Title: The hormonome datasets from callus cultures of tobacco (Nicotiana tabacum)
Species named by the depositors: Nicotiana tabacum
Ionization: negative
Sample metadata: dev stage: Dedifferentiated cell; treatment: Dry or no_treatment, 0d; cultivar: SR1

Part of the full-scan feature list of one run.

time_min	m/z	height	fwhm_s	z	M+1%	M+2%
10.65	179.046	1.5e3	13	-	-	-
10.66	174.085	3.9e4	6	-	-	-
10.68	178.978	2.3e4	10	-	-	-
10.68	179.056	1.1e4	12	-	-	-
10.70	174.041	1.4e3	17	-	-	-
10.72	174.050	9.2e2	4	-	-	-
10.75	174.056	7.3e4	6	-	-	-
10.78	179.108	3.4e3	7	-	-	-
10.78	179.027	7.0e2	2	-	-	-
10.90	179.046	1.9e3	6	-	-	-
10.91	179.064	6.4e2	2	-	-	-
10.96	179.061	7.5e2	4	-	-	-
11.00	174.110	9.9e2	4	-	-	-
11.02	179.063	1.1e3	3	-	-	-
11.06	179.060	1.4e3	9	-	-	-
11.08	174.056	1.3e4	22	-	-	-
11.08	174.122	5.6e3	6	-	-	-
11.09	179.063	1.6e3	3	-	-	-
11.11	174.020	3.4e3	15	-	-	-
11.12	174.085	2.3e4	6	-	-	-
11.13	179.046	1.6e3	5	-	-	-
11.17	174.077	3.0e3	7	-	-	-
11.19	179.061	2.4e3	6	-	-	-
11.23	179.071	4.4e5	6	-	-	-
11.33	174.122	2.5e4	10	-	-	-
11.38	174.049	1.3e3	3	-	-	-
11.40	179.035	1.0e6	6	-	-	-
11.41	174.077	8.7e2	5	-	-	-
11.44	179.060	2.3e3	4	-	-	-
11.44	174.049	1.3e3	3	-	-	-
11.52	262.993	1.9e3	3	-	-	-
11.53	269.077	1.5e5	3	-	-	-
11.57	263.104	3.3e3	4	-	-	-
11.57	269.103	8.1e4	6	-	-	-
11.57	263.069	1.2e3	4	-	-	-
11.58	263.112	6.3e3	5	-	-	-
11.61	269.067	2.9e3	15	-	-	-
11.64	263.056	4.1e4	6	-	-	-
11.67	263.041	1.6e3	9	-	-	-
11.67	262.993	1.4e3	4	-	-	-
11.68	263.069	1.4e3	2	-	-	-
11.69	269.114	1.1e3	5	-	-	-
11.70	263.129	5.5e3	16	-	-	-
11.72	263.035	3.2e3	20	-	-	-
11.73	263.092	2.4e4	14	-	-	-
11.74	263.104	4.6e3	6	-	-	-
11.75	269.139	1.1e5	8	-	-	-
11.76	263.069	2.3e3	16	-	-	-
11.80	269.058	1.5e3	11	-	-	-
11.81	269.076	9.8e3	4	-	-	-
11.82	263.140	3.3e3	7	-	-	-
11.82	269.151	2.6e3	4	-	-	-
11.84	263.150	1.9e4	5	-	-	-
11.88	262.993	1.5e3	10	-	-	-
11.89	269.212	6.0e3	179	-	-	-
11.89	269.005	9.5e2	2	-	-	-
11.91	269.044	1.3e3	2	-	-	-
11.93	269.124	2.2e3	6	-	-	-
11.94	269.088	4.9e3	9	-	-	-
11.95	269.115	1.8e3	4	-	-	-
11.98	262.993	1.7e3	10	-	-	-
11.99	263.140	1.1e3	3	-	-	-
12.00	263.165	1.7e3	4	-	-	-
12.03	269.077	1.7e5	4	-	-	-
12.07	269.166	6.7e3	5	-	-	-
12.07	269.025	1.3e3	2	-	-	-
12.07	269.049	9.7e2	3	-	-	-
12.10	263.069	1.9e3	4	-	-	-
12.14	269.093	4.3e4	5	-	-	-
12.14	269.115	6.6e3	5	-	-	-
12.15	263.129	1.2e5	5	-	-	-
12.18	263.041	2.1e3	5	-	-	-
12.18	263.069	1.6e3	5	-	-	-
12.19	263.140	3.5e3	6	-	-	-
12.20	262.993	1.6e3	9	-	-	-
12.20	269.103	2.4e5	5	-	-	-
12.23	269.049	1.9e3	4	-	-	-
12.24	263.041	1.5e3	2	-	-	-
12.27	269.088	5.8e3	10	-	-	-
12.27	263.104	8.1e3	6	-	-	-
12.29	269.176	1.7e4	5	-	-	-
12.30	269.124	4.8e3	7	-	-	-
12.34	263.150	1.3e6	4	-	-	-
12.36	269.139	3.2e5	8	-	-	-
12.41	269.093	1.6e5	4	-	-	-
12.41	262.993	1.6e3	7	-	-	-
12.44	269.114	1.3e3	2	-	-	-
12.49	263.165	3.8e3	5	-	-	-
12.49	263.140	2.4e3	4	-	-	-
12.50	269.150	1.8e4	4	-	-	-
12.52	262.993	1.9e3	4	-	-	-
12.53	269.059	1.8e3	7	-	-	-
12.56	269.115	1.4e3	4	-	-	-
12.58	263.113	2.4e3	12	-	-	-
12.61	269.005	1.5e3	5	-	-	-
12.61	263.092	7.2e4	5	-	-	-
12.61	263.077	4.4e4	8	-	-	-
12.62	269.124	1.1e3	3	-	-	-
12.67	269.078	3.2e3	6	-	-	-
12.68	263.069	2.7e3	6	-	-	-
12.68	269.130	5.1e3	4	-	-	-
12.71	269.150	6.8e3	5	-	-	-
12.76	263.165	2.0e3	4	-	-	-
12.76	269.103	7.7e4	6	-	-	-
12.77	262.976	1.1e3	2	-	-	-
12.81	269.151	1.7e3	3	-	-	-
12.81	269.129	1.1e3	3	-	-	-
12.81	263.069	1.7e3	3	-	-	-
12.82	269.005	1.3e3	3	-	-	-
12.82	269.249	1.5e3	4	-	-	-
12.83	269.167	1.7e3	4	-	-	-
12.86	262.993	1.9e3	3	-	-	-
12.88	263.129	4.9e4	4	-	-	-
12.89	269.067	1.9e3	10	-	-	-
12.91	269.176	1.3e4	6	-	-	-
12.91	263.104	4.0e3	9	-	-	-
12.94	263.077	8.2e4	5	-	-	-
12.94	269.060	5.0e3	4	-	-	-
12.96	269.130	3.8e4	5	-	-	-
12.99	263.165	4.3e4	4	-	-	-
13.00	269.123	1.2e4	3	-	-	-
13.01	269.115	1.9e3	6	-	-	-
13.05	263.035	1.3e3	3	-	-	-
13.07	263.069	1.5e3	3	-	-	-
13.08	269.166	1.0e6	4	-	-	-
13.09	263.035	1.0e3	3	-	-	-
13.14	263.129	5.8e5	5	-	-	-
13.14	269.249	1.3e3	3	-	-	-
13.17	269.077	3.6e3	5	-	-	-
13.17	269.025	3.5e3	5	-	-	-
13.19	263.025	3.9e3	4	-	-	-
13.20	263.041	2.9e3	12	-	-	-
13.22	269.067	2.2e3	8	-	-	-
13.24	263.165	3.1e3	6	-	-	-
13.26	263.069	2.0e3	11	-	-	-
13.30	268.999	4.4e4	5	-	-	-
13.32	269.103	3.4e4	7	-	-	-
13.33	269.139	2.1e5	14	-	-	-
13.36	269.249	1.7e3	12	-	-	-
13.38	262.993	1.5e3	4	-	-	-
13.38	269.115	1.2e4	9	-	-	-
13.39	269.077	1.8e3	3	-	-	-
13.42	269.176	3.4e4	5	-	-	-
13.42	263.069	1.8e3	11	-	-	-
13.46	263.165	1.2e3	3	-	-	-
13.46	269.167	1.4e3	3	-	-	-
13.48	269.067	1.8e3	9	-	-	-
13.50	269.249	1.5e3	13	-	-	-
13.51	263.035	1.4e3	2	-	-	-
13.55	268.999	2.1e4	6	-	-	-
13.56	269.082	8.2e3	5	-	-	-
13.57	263.077	5.2e4	10	-	-	-
13.60	269.151	2.6e3	5	-	-	-
13.61	269.005	1.2e3	3	-	-	-
13.65	269.167	1.3e3	3	-	-	-
13.69	263.105	5.5e3	7	-	-	-
13.69	263.165	1.6e3	6	-	-	-
13.73	262.988	8.8e3	6	-	-	-
13.74	269.159	1.3e3	2	-	-	-
13.78	269.151	2.3e4	5	-	-	-
13.79	263.096	8.8e4	5	-	-	-
13.88	263.165	1.3e3	3	-	-	-
13.88	269.082	4.5e4	4	-	-	-
13.89	263.140	1.3e3	3	-	-	-
13.92	269.005	1.2e3	2	-	-	-
13.92	262.993	1.3e3	4	-	-	-
13.99	269.140	2.0e6	4	-	-	-
13.99	263.096	5.5e4	5	-	-	-
13.99	263.165	8.5e3	4	-	-	-
14.02	263.106	4.9e3	5	-	-	-
14.09	269.067	1.4e3	8	-	-	-
14.09	263.150	1.6e4	6	-	-	-
14.11	269.077	1.7e3	3	-	-	-
14.11	268.999	8.7e3	6	-	-	-
14.12	263.086	1.1e3	2	-	-	-
14.16	263.086	1.2e3	2	-	-	-
14.17	263.035	1.3e3	2	-	-	-
14.18	269.082	2.7e3	6	-	-	-
14.18	263.069	1.2e3	4	-	-	-
14.19	263.041	2.3e3	42	-	-	-
14.27	269.176	1.1e5	7	-	-	-
14.31	263.035	1.4e3	3	-	-	-
14.34	263.165	8.1e2	2	-	-	-
14.44	263.006	2.9e4	5	-	-	-
14.45	269.077	1.6e3	3	-	-	-
14.47	269.067	1.9e3	7	-	-	-
14.47	263.041	1.9e3	6	-	-	-
14.47	263.150	1.7e3	6	-	-	-
14.47	262.993	1.3e3	2	-	-	-
14.49	269.140	1.4e5	5	-	-	-
14.52	209.062	1.0e4	3	-	-	-
14.53	209.080	9.9e3	3	-	-	-
14.54	209.005	6.1e3	149	-	-	-
14.57	214.109	1.2e3	4	-	-	-
14.57	214.051	6.3e2	2	-	-	-
14.60	208.985	1.5e3	4	-	-	-
14.62	209.057	1.9e3	19	-	-	-
14.62	214.117	1.2e5	5	-	-	-
14.65	209.030	1.3e3	2	-	-	-
14.66	208.985	1.6e3	5	-	-	-
